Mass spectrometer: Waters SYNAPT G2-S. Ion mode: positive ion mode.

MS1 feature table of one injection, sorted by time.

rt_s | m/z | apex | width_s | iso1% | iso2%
1306 | 225.008 | 3.6e2 | 39 | - | -
1306 | 503.334 | 1.9e2 | 16 | - | -
1308 | 335.343 | 3.9e2 | 9 | - | -
1308 | 452.916 | 2.1e2 | 21 | - | -
1308 | 344.981 | 1.9e2 | 17 | - | -
1309 | 332.925 | 2.4e2 | 7 | - | -
1309 | 400.984 | 2.4e2 | 9 | - | -
1309 | 440.173 | 2.0e2 | 56 | - | -
1309 | 788.228 | 1.9e2 | 12 | - | -
1309 | 504.105 | 1.8e2 | 22 | - | -
1310 | 786.233 | 4.1e2 | 14 | - | -
1310 | 181.170 | 3.5e2 | 12 | - | -
1310 | 417.032 | 1.8e2 | 30 | - | -
1311 | 429.087 | 3.7e2 | 31 | - | -
1311 | 161.982 | 2.6e2 | 22 | - | -
1311 | 429.238 | 2.5e2 | 13 | - | -
1311 | 689.199 | 2.1e2 | 13 | - | -
1312 | 614.178 | 3.7e2 | 14 | 41 | -
1312 | 408.359 | 2.5e2 | 27 | - | -
1312 | 430.439 | 1.8e2 | 11 | - | -
1313 | 782.148 | 4.9e2 | 18 | 33 | -
1314 | 659.477 | 2.1e2 | 33 | 64 | -
1315 | 114.893 | 4.3e2 | 17 | - | -
1315 | 209.153 | 3.5e2 | 21 | - | -
1315 | 322.992 | 2.3e2 | 9 | - | -
1315 | 149.023 | 2.2e2 | 5 | - | -
1315 | 374.341 | 1.8e2 | 12 | - | -
1316 | 613.188 | 4.4e2 | 7 | - | -
1316 | 346.347 | 3.4e2 | 17 | - | -
1316 | 631.113 | 2.6e2 | 6 | - | -
1316 | 802.257 | 2.6e2 | 7 | - | -
1317 | 365.156 | 2.5e2 | 22 | - | -
1318 | 357.067 | 2.4e2 | 39 | - | -
1319 | 348.325 | 4.0e2 | 6 | - | -
1319 | 199.180 | 2.0e2 | 18 | - | -
1319 | 414.949 | 1.7e2 | 15 | - | -
1320 | 474.466 | 3.3e2 | 9 | - | -
1320 | 322.985 | 2.6e2 | 5 | - | -
1320 | 260.957 | 2.0e2 | 21 | - | -
1320 | 204.984 | 1.8e2 | 15 | - | -
1321 | 488.507 | 3.3e2 | 13 | - | -
1321 | 526.428 | 2.0e2 | 12 | - | -
1321 | 392.246 | 1.7e2 | 18 | - | -
1322 | 366.408 | 4.6e2 | 35 | - | -
1322 | 502.495 | 3.6e2 | 7 | - | -
1322 | 689.192 | 3.4e2 | 26 | - | -
1322 | 803.246 | 2.7e2 | 7 | 54 | -
1322 | 240.230 | 2.6e2 | 36 | - | -
1322 | 639.272 | 2.3e2 | 8 | - | -
1322 | 571.600 | 1.9e2 | 16 | - | -
1324 | 708.128 | 4.2e2 | 27 | - | -
1324 | 787.225 | 2.3e2 | 18 | - | -
1325 | 516.541 | 4.9e2 | 6 | - | -
1325 | 538.163 | 4.8e2 | 23 | - | -
1325 | 376.934 | 3.2e2 | 16 | - | -
1325 | 400.982 | 2.4e2 | 9 | - | -
1325 | 242.283 | 2.3e2 | 11 | - | -
1326 | 389.396 | 5.3e2 | 29 | - | -
1326 | 326.381 | 3.2e2 | 6 | - | -
1327 | 416.034 | 3.4e2 | 15 | - | -
1327 | 207.031 | 2.4e2 | 37 | - | -
1327 | 321.128 | 1.8e2 | 9 | - | -
1328 | 474.461 | 4.1e2 | 10 | - | -
1328 | 785.230 | 3.7e2 | 19 | - | -
1328 | 709.125 | 3.0e2 | 18 | - | -
1328 | 139.123 | 2.3e2 | 14 | - | -
1328 | 367.410 | 2.1e2 | 16 | - | -
1328 | 214.253 | 2.1e2 | 20 | - | -
1328 | 512.414 | 1.7e2 | 10 | - | -
1329 | 837.237 | 2.9e2 | 7 | 55 | -
1329 | 221.083 | 2.2e2 | 9 | - | -
1330 | 136.940 | 3.0e2 | 6 | - | -
1330 | 376.929 | 2.2e2 | 7 | - | -
1330 | 270.309 | 2.2e2 | 9 | - | -
1331 | 782.142 | 4.6e2 | 20 | - | -
1331 | 763.216 | 3.4e2 | 4 | - | -
1331 | 327.380 | 2.5e2 | 72 | - | -
1331 | 230.138 | 2.1e2 | 29 | - | -
1332 | 262.981 | 4.7e2 | 30 | - | -
1332 | 282.050 | 2.2e2 | 23 | - | -
1332 | 360.962 | 2.1e2 | 10 | - | -
1333 | 357.069 | 1.9e2 | 21 | - | -
1333 | 194.150 | 1.8e2 | 12 | - | -
1335 | 310.200 | 2.9e2 | 16 | - | -
1335 | 703.505 | 2.0e2 | 7 | - | -
1335 | 148.087 | 1.7e2 | 8 | - | -
1336 | 615.396 | 2.0e2 | 16 | - | -
1337 | 344.982 | 2.1e2 | 46 | - | -
1337 | 688.211 | 1.8e2 | 8 | - | -
1340 | 169.133 | 4.2e2 | 22 | - | -
1340 | 418.242 | 2.9e2 | 27 | - | -
1340 | 171.149 | 2.7e2 | 35 | - | -
1340 | 242.983 | 2.6e2 | 17 | - | -
1340 | 394.439 | 2.6e2 | 33 | - | -
1340 | 231.250 | 2.0e2 | 9 | - | -
1340 | 398.973 | 1.8e2 | 19 | - | -
1340 | 409.185 | 1.8e2 | 11 | - | -
1340 | 354.283 | 1.8e2 | 13 | - | -
1341 | 528.509 | 5.0e2 | 22 | - | -
1341 | 763.208 | 3.1e2 | 7 | - | -
1341 | 519.136 | 2.1e2 | 28 | - | -
1341 | 474.470 | 2.1e2 | 15 | - | -
1341 | 489.315 | 1.9e2 | 16 | - | -
1342 | 708.127 | 5.1e2 | 26 | - | -
1342 | 423.198 | 4.3e2 | 47 | - | -
1342 | 160.901 | 3.2e2 | 22 | - | -
1342 | 787.229 | 2.7e2 | 40 | - | -
1342 | 783.140 | 2.6e2 | 13 | - | -
1342 | 281.088 | 2.4e2 | 19 | - | -
1342 | 571.594 | 2.3e2 | 9 | - | -
1342 | 200.988 | 1.9e2 | 28 | - | -
1342 | 430.087 | 1.8e2 | 30 | - | -
1343 | 530.526 | 4.7e2 | 33 | - | -
1343 | 312.361 | 4.4e2 | 5 | - | -
1343 | 257.968 | 2.7e2 | 13 | - | -
1343 | 283.047 | 1.9e2 | 8 | - | -
1343 | 321.130 | 1.8e2 | 31 | - | -
1343 | 141.005 | 1.8e2 | 6 | - | -
1344 | 258.279 | 4.0e2 | 26 | - | -
1344 | 278.952 | 3.1e2 | 33 | - | -
1344 | 209.200 | 2.5e2 | 12 | - | -
1344 | 710.202 | 2.4e2 | 11 | - | -
1344 | 453.205 | 1.7e2 | 19 | - | -
1345 | 502.494 | 4.0e2 | 14 | - | -
1345 | 389.399 | 3.9e2 | 9 | - | -
1345 | 504.107 | 2.2e2 | 43 | - | -
1346 | 538.158 | 5.2e2 | 21 | - | -
1346 | 436.940 | 2.4e2 | 28 | - | -
1346 | 277.103 | 2.1e2 | 38 | - | -
1346 | 187.126 | 2.1e2 | 13 | - | -
1347 | 332.958 | 3.0e2 | 4 | - | -
1347 | 531.530 | 2.2e2 | 33 | - | -
1347 | 199.180 | 2.2e2 | 22 | - | -
1347 | 543.565 | 1.9e2 | 18 | - | -
1348 | 763.218 | 3.9e2 | 20 | - | -
1348 | 689.201 | 2.4e2 | 16 | - | -
1348 | 429.236 | 2.2e2 | 13 | - | -
1348 | 281.090 | 2.1e2 | 15 | - | -
1348 | 282.053 | 1.7e2 | 12 | - | -
1349 | 375.213 | 3.1e2 | 13 | - | -
1349 | 430.438 | 3.0e2 | 18 | - | -
1349 | 500.479 | 2.8e2 | 14 | - | -
1349 | 209.171 | 2.3e2 | 31 | - | -
1349 | 529.514 | 2.0e2 | 19 | - | -
1350 | 836.218 | 2.9e2 | 7 | 61 | -
1350 | 170.128 | 2.6e2 | 51 | - | -
1350 | 198.976 | 2.4e2 | 24 | - | -
1351 | 240.232 | 3.0e2 | 35 | - | -
1351 | 440.173 | 2.9e2 | 21 | - | -
1351 | 408.360 | 2.5e2 | 18 | - | -
1351 | 615.452 | 2.1e2 | 13 | - | -
1351 | 145.027 | 2.0e2 | 13 | - | -
1351 | 129.102 | 1.7e2 | 22 | - | -
1351 | 195.185 | 1.7e2 | 11 | - | -
1352 | 335.339 | 4.2e2 | 29 | - | -
1352 | 176.874 | 3.5e2 | 14 | - | -
1352 | 783.149 | 3.0e2 | 36 | - | -
1352 | 552.630 | 2.4e2 | 7 | - | -
1352 | 726.223 | 2.3e2 | 12 | - | -
1352 | 266.997 | 2.2e2 | 16 | - | -
1352 | 214.252 | 1.7e2 | 51 | - | -
1353 | 143.038 | 3.5e2 | 28 | - | -
1353 | 338.963 | 3.0e2 | 8 | - | -
1353 | 786.226 | 2.6e2 | 21 | - | -
1353 | 689.195 | 2.4e2 | 12 | - | -
1353 | 615.400 | 2.1e2 | 14 | - | -
1353 | 804.244 | 2.1e2 | 10 | - | -
1353 | 663.452 | 1.9e2 | 10 | - | -
1353 | 417.033 | 1.8e2 | 19 | - | -
1354 | 225.009 | 3.5e2 | 32 | - | -
1354 | 488.509 | 3.3e2 | 14 | - | -
1354 | 658.506 | 2.1e2 | 22 | - | -
1354 | 286.309 | 2.1e2 | 31 | - | -
1354 | 637.299 | 2.1e2 | 13 | - | -
1354 | 407.181 | 1.9e2 | 10 | - | -
1354 | 727.225 | 1.9e2 | 29 | - | -
1354 | 681.491 | 1.8e2 | 9 | - | -
1354 | 343.016 | 1.8e2 | 14 | - | -
1356 | 415.034 | 4.8e2 | 21 | - | -
1356 | 539.160 | 2.5e2 | 26 | - | -
1357 | 327.378 | 2.5e2 | 5 | - | -
1357 | 142.976 | 1.8e2 | 20 | - | -
1358 | 242.982 | 3.1e2 | 15 | - | -
1358 | 614.173 | 2.4e2 | 27 | - | -
1359 | 837.234 | 3.9e2 | 29 | - | -
1359 | 257.965 | 1.9e2 | 18 | - | -
1359 | 165.113 | 1.8e2 | 26 | - | -
1360 | 836.246 | 4.4e2 | 7 | - | -
1360 | 346.346 | 2.5e2 | 17 | - | -
1360 | 637.466 | 1.8e2 | 19 | - | -
1361 | 409.180 | 1.8e2 | 24 | - | -
1361 | 639.278 | 1.7e2 | 4 | - | -
1362 | 726.234 | 2.9e2 | 7 | - | -
1362 | 332.357 | 2.6e2 | 34 | - | -
1362 | 764.214 | 2.4e2 | 15 | - | -
1362 | 176.876 | 2.0e2 | 8 | - | -
1362 | 199.180 | 1.7e2 | 15 | - | -
1363 | 528.514 | 4.8e2 | 18 | - | -
1363 | 133.063 | 4.2e2 | 15 | - | -
1363 | 270.315 | 2.4e2 | 8 | - | -
1363 | 392.242 | 2.2e2 | 14 | - | -
1363 | 333.024 | 1.9e2 | 22 | - | -
1363 | 332.936 | 1.8e2 | 11 | - | -
1364 | 365.155 | 2.9e2 | 15 | - | -
1364 | 230.138 | 2.5e2 | 8 | - | -
1364 | 416.032 | 1.9e2 | 13 | - | -
1364 | 445.288 | 1.7e2 | 8 | - | -
1365 | 262.980 | 4.3e2 | 44 | - | -
1365 | 472.448 | 3.2e2 | 35 | - | -
1365 | 368.422 | 2.9e2 | 10 | - | -
1365 | 376.931 | 2.5e2 | 16 | - | -
1366 | 803.242 | 4.5e2 | 25 | - | -
1366 | 322.988 | 3.5e2 | 12 | - | -
1366 | 241.991 | 2.4e2 | 16 | - | -
1366 | 374.377 | 2.3e2 | 17 | - | -
1366 | 278.955 | 2.0e2 | 6 | - | -
1366 | 187.126 | 1.9e2 | 24 | - | -
1367 | 613.187 | 4.0e2 | 4 | - | -
1367 | 373.184 | 2.1e2 | 34 | - | -
1367 | 148.087 | 2.0e2 | 9 | - | -
1368 | 242.985 | 2.6e2 | 31 | - | -
1368 | 204.983 | 2.3e2 | 16 | - | -
1368 | 143.042 | 2.0e2 | 21 | - | -
1368 | 297.045 | 2.0e2 | 10 | - | -
1369 | 422.469 | 4.6e2 | 15 | - | -
1369 | 523.598 | 2.4e2 | 11 | - | -
1369 | 529.518 | 1.9e2 | 17 | - | -
1372 | 420.962 | 2.2e2 | 10 | - | -
1372 | 342.017 | 1.9e2 | 22 | - | -
1372 | 681.988 | 1.8e2 | 9 | - | -
1373 | 266.999 | 2.2e2 | 20 | - | -
1374 | 356.068 | 3.6e2 | 6 | - | -
1374 | 143.038 | 2.5e2 | 7 | - | -
1374 | 503.110 | 1.9e2 | 8 | - | -
1374 | 333.042 | 1.9e2 | 17 | - | -
1375 | 401.210 | 3.0e2 | 9 | - | -
1375 | 783.142 | 3.0e2 | 45 | - | -
1375 | 375.213 | 2.8e2 | 8 | - | -
1375 | 283.047 | 2.1e2 | 13 | - | -
1375 | 659.478 | 1.7e2 | 9 | - | -
1376 | 322.991 | 4.0e2 | 11 | - | -
1376 | 199.179 | 2.0e2 | 7 | - | -
1376 | 373.183 | 1.7e2 | 17 | - | -
1376 | 547.357 | 1.7e2 | 41 | - | -
1377 | 763.204 | 2.1e2 | 8 | - | -
1377 | 332.994 | 1.8e2 | 8 | - | -
1378 | 783.153 | 3.2e2 | 6 | - | -
1378 | 262.975 | 1.9e2 | 8 | - | -
1379 | 341.017 | 4.8e2 | 63 | - | -
1379 | 294.928 | 3.3e2 | 9 | - | -
1379 | 212.235 | 2.3e2 | 8 | - | -
1379 | 360.387 | 1.9e2 | 13 | - | -
1379 | 577.367 | 1.9e2 | 15 | - | -
1379 | 637.302 | 1.8e2 | 27 | - | -
1380 | 552.633 | 2.8e2 | 15 | - | -
1381 | 637.965 | 1.7e2 | 15 | - | -
1382 | 332.923 | 2.5e2 | 16 | - | -
1382 | 360.336 | 2.4e2 | 20 | - | -
1384 | 539.164 | 2.8e2 | 6 | - | -
1384 | 306.308 | 2.0e2 | 14 | - | -
1385 | 389.393 | 4.7e2 | 14 | - | -
1385 | 241.988 | 3.9e2 | 35 | - | -
1385 | 312.361 | 3.8e2 | 11 | - | -
1385 | 615.401 | 1.9e2 | 12 | - | -
1385 | 621.392 | 1.7e2 | 8 | - | -
1386 | 125.027 | 3.6e2 | 11 | - | -
1387 | 143.041 | 3.0e2 | 5 | - | -
1387 | 357.066 | 3.0e2 | 11 | - | -
1388 | 332.974 | 2.2e2 | 30 | - | -
1388 | 187.125 | 2.1e2 | 9 | - | -
1388 | 158.996 | 2.1e2 | 7 | - | -
1388 | 763.221 | 2.0e2 | 11 | - | -
1388 | 504.107 | 2.0e2 | 5 | - | -
1388 | 605.402 | 1.9e2 | 11 | - | -
1388 | 321.128 | 1.9e2 | 17 | - | -
1388 | 523.597 | 1.8e2 | 15 | - | -
1389 | 376.355 | 4.4e2 | 20 | - | -
1389 | 837.234 | 3.2e2 | 23 | - | -
1389 | 278.952 | 2.8e2 | 11 | - | -
1389 | 663.447 | 2.5e2 | 27 | - | -
1389 | 174.090 | 2.3e2 | 14 | - | -
1389 | 360.960 | 1.9e2 | 7 | - | -
1390 | 333.041 | 2.3e2 | 9 | - | -
1390 | 332.994 | 2.0e2 | 13 | - | -
1390 | 764.213 | 1.9e2 | 24 | - | -
1391 | 528.510 | 5.0e2 | 17 | - | -
1391 | 356.069 | 4.8e2 | 6 | - | -
1391 | 836.244 | 3.3e2 | 9 | - | -
1391 | 209.173 | 3.0e2 | 18 | - | -
1391 | 170.128 | 2.3e2 | 15 | - | -
1391 | 310.199 | 2.0e2 | 23 | - | -
1392 | 363.371 | 3.8e2 | 23 | - | -
1392 | 408.362 | 3.7e2 | 12 | - | -
1392 | 281.088 | 2.5e2 | 28 | - | -
1392 | 233.076 | 2.4e2 | 18 | - | -
1393 | 415.030 | 4.0e2 | 8 | - | -
1393 | 786.232 | 2.7e2 | 13 | - | -
1393 | 502.494 | 2.6e2 | 16 | - | -
1394 | 389.395 | 5.4e2 | 35 | - | -
1394 | 258.278 | 3.7e2 | 25 | - | -
1394 | 474.467 | 2.5e2 | 30 | - | -
1394 | 207.031 | 2.2e2 | 60 | - | -
1394 | 139.123 | 2.1e2 | 23 | - | -
1394 | 430.438 | 2.1e2 | 33 | - | -
1394 | 374.376 | 1.8e2 | 16 | - | -
1396 | 365.155 | 3.1e2 | 15 | - | -
1397 | 338.965 | 3.8e2 | 23 | - | -
1397 | 171.150 | 2.2e2 | 6 | - | -
1397 | 332.302 | 2.1e2 | 5 | - | -
1397 | 615.398 | 1.9e2 | 11 | - | -
1398 | 519.134 | 2.2e2 | 10 | - | -
1398 | 614.169 | 2.1e2 | 10 | - | -
1398 | 423.474 | 2.0e2 | 25 | - | -
1399 | 149.023 | 2.5e2 | 12 | - | -
1399 | 409.178 | 1.7e2 | 13 | - | -
1400 | 522.595 | 3.5e2 | 19 | - | -
1400 | 659.475 | 1.9e2 | 10 | - | -
1401 | 327.380 | 3.5e2 | 20 | - | -
1401 | 615.450 | 2.5e2 | 10 | - | -
1401 | 165.114 | 2.4e2 | 23 | - | -
1401 | 400.981 | 1.8e2 | 5 | - | -
1401 | 266.999 | 1.8e2 | 17 | - | -
1401 | 247.002 | 1.7e2 | 19 | - | -
1402 | 631.111 | 4.1e2 | 27 | - | -
1402 | 402.402 | 4.0e2 | 6 | - | -
1402 | 348.324 | 3.4e2 | 8 | - | -
1402 | 242.283 | 3.1e2 | 21 | - | -
1402 | 782.134 | 2.5e2 | 9 | - | -
1403 | 373.185 | 2.0e2 | 9 | - | -
1403 | 129.101 | 1.8e2 | 13 | - | -
1403 | 257.966 | 1.8e2 | 8 | - | -
1403 | 333.068 | 1.7e2 | 10 | - | -
1403 | 529.517 | 1.7e2 | 19 | - | -
1404 | 423.197 | 4.1e2 | 43 | - | -
1404 | 242.984 | 3.6e2 | 32 | - | -
1404 | 503.109 | 2.7e2 | 13 | - | -
1404 | 258.281 | 2.5e2 | 6 | - | -
1404 | 440.173 | 2.4e2 | 25 | - | -
1405 | 429.083 | 2.7e2 | 9 | - | -
1406 | 614.178 | 4.2e2 | 12 | - | -
1406 | 143.040 | 3.9e2 | 21 | - | -
1406 | 214.953 | 2.1e2 | 13 | - | -
1406 | 489.315 | 2.1e2 | 25 | - | -
1406 | 473.452 | 1.9e2 | 15 | - | -
1406 | 453.207 | 1.8e2 | 27 | - | -
1408 | 708.128 | 4.8e2 | 32 | - | -
1408 | 155.973 | 3.6e2 | 8 | - | -
1408 | 423.200 | 2.9e2 | 13 | - | -
1408 | 195.186 | 2.0e2 | 13 | - | -
1408 | 332.952 | 1.8e2 | 29 | - | -
1408 | 645.461 | 1.7e2 | 11 | - | -
1409 | 306.306 | 2.6e2 | 10 | - | -
1409 | 376.933 | 1.9e2 | 6 | - | -
1409 | 332.964 | 1.8e2 | 11 | - | -
1409 | 436.944 | 1.8e2 | 8 | - | -
1410 | 116.986 | 2.5e2 | 16 | - | -
1410 | 125.107 | 1.8e2 | 13 | - | -
1410 | 342.017 | 1.7e2 | 7 | - | -
1410 | 828.260 | 1.7e2 | 13 | - | -
1410 | 531.527 | 1.7e2 | 42 | - | -
1411 | 786.235 | 2.6e2 | 14 | - | -
1411 | 241.985 | 2.3e2 | 4 | - | -
1411 | 247.030 | 1.8e2 | 15 | - | -
1412 | 363.370 | 4.2e2 | 19 | - | -
1412 | 160.900 | 3.4e2 | 56 | - | -
1412 | 500.477 | 2.6e2 | 7 | - | -
1412 | 326.964 | 2.6e2 | 22 | - | -
1412 | 784.141 | 2.3e2 | 11 | - | -
1412 | 632.112 | 2.2e2 | 31 | - | -
1412 | 285.041 | 1.8e2 | 8 | - | -
1413 | 763.206 | 2.9e2 | 18 | - | -
1413 | 231.251 | 2.5e2 | 12 | - | -
1414 | 708.123 | 4.2e2 | 15 | - | -
1414 | 725.225 | 3.8e2 | 19 | - | -
1414 | 356.068 | 3.6e2 | 7 | - | -
1415 | 802.234 | 4.3e2 | 7 | - | -
1415 | 707.120 | 4.3e2 | 10 | - | -
1415 | 348.325 | 3.0e2 | 16 | - | -
1416 | 837.231 | 4.2e2 | 18 | - | -
1416 | 502.496 | 2.5e2 | 36 | - | -
1416 | 400.981 | 2.3e2 | 6 | - | -
1416 | 204.984 | 1.8e2 | 17 | - | -
1416 | 144.927 | 1.7e2 | 19 | - | -
1417 | 726.224 | 2.9e2 | 13 | - | -
1417 | 787.227 | 2.7e2 | 10 | - | -
1417 | 709.126 | 2.7e2 | 30 | - | -
1418 | 803.240 | 3.6e2 | 32 | - | -
1418 | 782.157 | 2.7e2 | 5 | - | -
1418 | 227.008 | 1.7e2 | 10 | - | -
1419 | 240.232 | 3.2e2 | 27 | - | -
1419 | 837.240 | 3.2e2 | 22 | - | -
1419 | 472.447 | 3.0e2 | 68 | - | -
1419 | 373.182 | 2.2e2 | 12 | - | -
1419 | 310.201 | 1.7e2 | 28 | - | -
1421 | 262.980 | 5.0e2 | 7 | - | -
1421 | 322.988 | 3.4e2 | 9 | - | -
1421 | 332.354 | 2.3e2 | 14 | - | -
1422 | 182.189 | 4.8e2 | 45 | - | -
1422 | 836.247 | 3.3e2 | 10 | - | -
1422 | 241.987 | 3.2e2 | 10 | - | -
